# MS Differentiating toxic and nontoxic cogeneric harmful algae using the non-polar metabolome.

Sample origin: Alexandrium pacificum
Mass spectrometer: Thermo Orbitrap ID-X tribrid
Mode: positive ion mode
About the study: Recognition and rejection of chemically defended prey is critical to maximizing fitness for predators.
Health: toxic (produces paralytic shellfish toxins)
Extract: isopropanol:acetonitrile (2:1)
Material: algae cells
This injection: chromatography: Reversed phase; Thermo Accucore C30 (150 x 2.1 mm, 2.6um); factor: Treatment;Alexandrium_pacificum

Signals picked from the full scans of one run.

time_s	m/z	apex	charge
142	758.563	1.4e6	1
142	423.383	1.3e6	1
142	468.441	1.2e6	1
142	792.560	1.0e6	1
142	980.718	1.0e6	-
142	836.586	9.7e5	1
142	899.634	9.3e5	1
142	510.488	8.8e5	1
142	872.631	6.9e5	-
142	720.505	5.9e5	-
142	712.007	5.3e5	-
142	689.492	5.2e5	-
142	843.578	5.2e5	-
143	714.536	2.9e6	1
143	496.421	2.4e6	1
143	828.605	1.2e6	1
143	440.410	7.8e5	1
143	714.605	6.8e5	-
143	807.556	5.5e5	1
143	748.407	5.5e5	-
143	452.395	1.5e6	-
143	719.492	8.5e5	-
143	501.376	8.3e5	-
143	570.379	8.1e5	-
143	411.347	7.7e5	-
143	864.583	7.6e5	1
143	748.534	7.2e5	1
143	789.635	7.0e5	1
143	844.521	5.9e5	1
143	574.410	5.5e5	-
143	819.497	5.2e5	-
144	670.510	2.1e6	1
144	457.350	1.6e6	-
144	475.376	1.2e6	-
144	433.329	1.2e6	1
144	453.394	1.2e6	1
144	712.515	9.8e5	-
144	479.334	8.5e5	-
144	775.471	8.4e5	-
144	693.434	7.4e5	-
